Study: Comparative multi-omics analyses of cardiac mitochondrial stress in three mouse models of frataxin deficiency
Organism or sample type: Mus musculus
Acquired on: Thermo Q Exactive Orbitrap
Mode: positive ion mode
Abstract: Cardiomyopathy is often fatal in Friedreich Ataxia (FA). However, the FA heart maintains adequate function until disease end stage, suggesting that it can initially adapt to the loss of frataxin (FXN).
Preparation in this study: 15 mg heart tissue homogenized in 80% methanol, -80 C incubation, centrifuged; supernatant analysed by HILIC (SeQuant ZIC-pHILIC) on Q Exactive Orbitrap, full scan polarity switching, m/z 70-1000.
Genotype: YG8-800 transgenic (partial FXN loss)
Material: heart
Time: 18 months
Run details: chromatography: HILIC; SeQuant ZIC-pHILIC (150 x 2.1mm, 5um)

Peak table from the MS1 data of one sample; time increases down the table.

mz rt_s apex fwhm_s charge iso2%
144.065 446 9.3e4 15 - -
177.125 446 4.6e4 12 - -
198.110 446 3.7e4 12 - -
130.050 447 1.0e5 13 - -
206.040 447 9.9e4 9 - -
222.005 449 5.5e4 26 - -
168.946 449 4.5e4 17 - -
138.060 449 3.9e4 12 - -
200.997 449 3.3e4 51 - -
187.057 450 3.0e4 12 - -
196.108 451 2.2e5 21 1 -
144.927 451 8.7e4 16 - -
316.080 451 5.4e4 22 - -
186.995 451 4.1e4 18 - -
100.039 451 3.5e4 71 - -
294.154 451 2.9e4 21 - -
247.004 452 1.2e5 17 1 14
245.185 452 5.7e4 13 - -
176.011 452 3.5e4 17 - -
191.139 452 3.3e4 12 - -
176.139 455 2.7e5 28 - -
211.996 455 1.8e5 12 - -
135.091 455 4.8e4 21 - -
120.055 455 4.3e4 82 - -
178.086 455 3.7e4 14 - -
229.136 455 3.2e4 14 - -
150.112 456 1.3e5 12 - -
216.079 456 3.6e4 21 - -
164.107 458 7.7e4 19 - -
118.122 458 4.4e4 46 - -
120.081 459 4.2e4 14 - -
275.159 459 3.4e4 10 - -
348.078 460 3.8e4 12 - -
214.064 460 3.4e4 10 - -
160.037 462 1.5e5 9 - -
180.079 462 5.3e4 9 - -
292.175 462 4.3e4 10 - -
287.087 462 3.0e4 14 - -
326.083 462 2.9e4 14 - -
249.061 463 2.8e5 14 1 -
166.097 463 7.4e4 102 - -
180.102 463 3.7e4 27 - -
492.146 463 2.9e4 10 - -
159.092 464 3.0e5 13 - -
146.060 464 2.2e5 13 1 -
113.107 464 2.0e5 15 - -
152.062 464 3.8e4 10 - -
103.123 464 3.5e4 19 - -
282.048 465 4.0e5 9 1 7
487.178 465 3.4e5 6 1 21
302.145 465 2.9e5 9 1 -
509.160 465 1.9e5 6 1 -
144.081 465 1.3e5 12 1 -
477.162 465 1.1e5 8 1 -
365.127 465 8.0e4 11 - -
118.065 465 7.9e4 14 - -
242.007 465 5.2e4 13 - -
170.060 465 5.2e4 11 - -
270.147 465 4.5e4 15 - -
132.081 465 4.2e4 12 - -
186.185 465 3.5e4 82 - -
420.093 465 3.1e4 8 - -
174.112 465 3.0e4 22 - -
282.119 467 5.1e5 13 1 -
138.091 467 2.7e5 18 1 -
250.051 467 1.4e5 13 - -
162.112 467 1.1e5 19 - -
262.068 467 8.6e4 12 - -
343.060 467 3.7e4 8 - -
236.149 467 3.2e4 12 - -
220.118 468 3.8e5 10 1 -
194.022 468 2.8e5 12 1 -
104.053 468 2.7e5 12 - -
151.058 468 7.2e4 10 - -
367.143 468 6.8e4 10 - -
234.014 468 3.5e4 13 - -
336.033 468 3.3e4 15 - -
232.048 469 8.8e4 12 - -
254.031 469 8.6e4 14 - -
132.077 469 6.0e4 51 - -
148.043 471 1.4e5 14 - -
188.128 471 6.7e4 35 - -
190.013 471 5.2e4 12 - -
148.133 471 4.7e4 18 - -
150.063 471 4.6e4 13 - -
276.025 471 4.2e4 13 - -
298.164 471 3.5e4 14 - -
224.113 472 1.9e5 15 1 -
223.996 472 1.8e5 12 - -
202.014 472 1.1e5 12 - -
102.037 472 3.4e4 12 - -
144.138 472 3.0e4 100 - -
174.039 473 2.0e5 13 - -
148.060 473 8.2e4 12 - -
134.117 473 5.1e4 15 - -
120.048 474 3.3e4 17 - -
74.096 476 4.7e5 59 - -
152.057 476 1.6e5 13 - -
180.105 476 1.1e5 83 - -
272.196 476 9.3e4 12 - -
